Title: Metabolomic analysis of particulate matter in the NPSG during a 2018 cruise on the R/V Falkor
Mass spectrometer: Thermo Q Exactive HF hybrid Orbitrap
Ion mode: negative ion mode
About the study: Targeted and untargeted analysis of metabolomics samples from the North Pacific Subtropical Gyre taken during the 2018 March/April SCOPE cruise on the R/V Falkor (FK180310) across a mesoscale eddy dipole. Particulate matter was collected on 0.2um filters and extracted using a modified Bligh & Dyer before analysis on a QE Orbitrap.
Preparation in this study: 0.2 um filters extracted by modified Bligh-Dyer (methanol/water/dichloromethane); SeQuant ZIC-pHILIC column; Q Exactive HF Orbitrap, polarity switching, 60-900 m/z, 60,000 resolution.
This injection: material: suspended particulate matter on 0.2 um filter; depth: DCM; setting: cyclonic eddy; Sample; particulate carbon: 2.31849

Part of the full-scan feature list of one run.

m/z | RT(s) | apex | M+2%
110.035 | 120 | 2.1e5 | -
114.019 | 120 | 1.8e5 | -
122.035 | 120 | 1.8e5 | -
145.086 | 120 | 1.7e5 | -
138.066 | 120 | 1.5e5 | -
392.267 | 120 | 1.3e5 | -
287.151 | 120 | 1.1e5 | -
162.066 | 120 | 1.1e5 | -
403.198 | 120 | 9.1e4 | -
185.081 | 121 | 5.4e5 | -
257.103 | 121 | 2.4e5 | -
124.051 | 121 | 1.9e5 | -
119.034 | 121 | 1.8e5 | -
124.998 | 121 | 1.5e5 | -
112.984 | 121 | 1.4e5 | -
239.140 | 121 | 1.3e5 | -
166.050 | 121 | 1.3e5 | -
219.124 | 122 | 5.4e5 | -
157.086 | 122 | 4.9e5 | -
335.172 | 122 | 4.5e5 | -
243.124 | 122 | 4.4e5 | -
187.097 | 122 | 4.3e5 | -
291.145 | 122 | 4.1e5 | -
173.118 | 122 | 3.7e5 | -
61.002 | 122 | 3.5e5 | -
201.113 | 122 | 3.4e5 | -
305.124 | 122 | 2.1e5 | -
349.187 | 122 | 1.7e5 | -
199.007 | 122 | 1.5e5 | -
363.166 | 122 | 1.4e5 | -
145.983 | 122 | 1.2e5 | -
213.113 | 122 | 1.1e5 | -
180.033 | 123 | 5.8e5 | -
245.103 | 123 | 5.3e5 | -
217.108 | 123 | 5.3e5 | -
201.077 | 123 | 5.2e5 | -
143.070 | 123 | 5.0e5 | -
237.124 | 123 | 3.5e5 | -
275.114 | 123 | 3.3e5 | -
247.119 | 123 | 2.5e5 | -
